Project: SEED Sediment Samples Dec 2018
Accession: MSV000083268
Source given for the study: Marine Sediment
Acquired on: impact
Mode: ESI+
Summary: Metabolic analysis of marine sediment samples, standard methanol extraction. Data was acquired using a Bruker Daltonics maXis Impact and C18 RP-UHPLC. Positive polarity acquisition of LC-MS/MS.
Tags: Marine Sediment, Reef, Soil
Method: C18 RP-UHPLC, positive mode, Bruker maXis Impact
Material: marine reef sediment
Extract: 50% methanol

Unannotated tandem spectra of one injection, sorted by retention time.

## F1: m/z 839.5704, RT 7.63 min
strong (>30%): 839.571
medium (5-30%): 226.952
weak (<5%): 200.955 430.915 294.943 772.978 216.921 772.466 362.875

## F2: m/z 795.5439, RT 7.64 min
strong (>30%): 795.544
weak (<5%): 794.482 794.981

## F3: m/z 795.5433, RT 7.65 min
strong (>30%): 795.544
weak (<5%): 794.980 794.475

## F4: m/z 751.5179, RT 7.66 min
strong (>30%): 751.518
weak (<5%): 750.450

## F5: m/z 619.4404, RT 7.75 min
strong (>30%): 619.440
medium (5-30%): 540.006
weak (<5%): 558.016 477.989 475.998 455.987 393.969 413.980 331.953 415.974

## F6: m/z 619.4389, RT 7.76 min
strong (>30%): 619.439
medium (5-30%): 540.004
weak (<5%): 477.988 558.015 475.993 393.971 455.986 413.977 415.974 331.951

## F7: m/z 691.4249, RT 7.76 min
strong (>30%): 691.423
weak (<5%): 307.264 620.438 216.922 689.424 352.900 226.949 283.262 80.949 158.961

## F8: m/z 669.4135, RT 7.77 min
strong (>30%): 669.409
weak (<5%): 200.953 307.261 216.923 226.950 89.059 667.440 626.382 626.722 326.914

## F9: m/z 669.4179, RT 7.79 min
strong (>30%): 669.418
medium (5-30%): 200.953 603.374 603.871
weak (<5%): 667.438 128.952 177.115 158.965

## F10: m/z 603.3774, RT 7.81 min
strong (>30%): 603.377
weak (<5%): 307.267 200.952

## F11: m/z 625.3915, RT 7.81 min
strong (>30%): 622.035 625.391
medium (5-30%): 623.038 540.010
weak (<5%): 477.993 558.020 393.976 455.990 476.001 415.977

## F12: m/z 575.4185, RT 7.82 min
strong (>30%): 575.418
weak (<5%): 166.094 519.280 263.241 226.953 147.117 308.264 573.851

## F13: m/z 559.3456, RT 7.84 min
strong (>30%): 559.345
weak (<5%): 307.263 133.087

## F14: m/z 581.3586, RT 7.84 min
strong (>30%): 581.359
weak (<5%): 307.258

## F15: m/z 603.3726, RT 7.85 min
strong (>30%): 603.373 537.334 537.829
medium (5-30%): 538.336 216.920 90.976
weak (<5%): 200.954 226.953

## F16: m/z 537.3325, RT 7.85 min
strong (>30%): 537.332
weak (<5%): 307.261

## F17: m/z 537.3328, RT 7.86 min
strong (>30%): 537.332
weak (<5%): 307.262

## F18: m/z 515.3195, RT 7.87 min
strong (>30%): 515.319
weak (<5%): 307.264 308.267

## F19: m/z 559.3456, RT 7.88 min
strong (>30%): 559.347
medium (5-30%): 493.302
weak (<5%): 493.798 216.923 90.976 226.950 307.260 557.357 158.963

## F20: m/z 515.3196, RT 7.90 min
strong (>30%): 515.319
weak (<5%): 307.264 81.070 177.112 283.265

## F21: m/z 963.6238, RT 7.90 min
strong (>30%): 963.623
weak (<5%): 226.953

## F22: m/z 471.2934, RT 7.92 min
strong (>30%): 471.291
medium (5-30%): 200.954 80.947

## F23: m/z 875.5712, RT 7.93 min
strong (>30%): 875.571

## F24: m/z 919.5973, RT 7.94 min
strong (>30%): 919.596
weak (<5%): 787.509 200.953 788.517 226.949 917.580

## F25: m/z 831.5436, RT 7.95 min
strong (>30%): 831.544

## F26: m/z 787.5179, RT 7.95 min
strong (>30%): 787.518

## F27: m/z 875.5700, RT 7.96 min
strong (>30%): 875.571
medium (5-30%): 743.496
weak (<5%): 226.951 200.952 216.921 744.482 336.927 90.977

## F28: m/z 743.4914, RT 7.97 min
strong (>30%): 743.492

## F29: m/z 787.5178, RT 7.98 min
strong (>30%): 787.517

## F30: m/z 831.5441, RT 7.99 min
strong (>30%): 831.544
medium (5-30%): 226.951
weak (<5%): 158.967 200.952 216.928 699.477 128.955 362.925 420.898 352.918
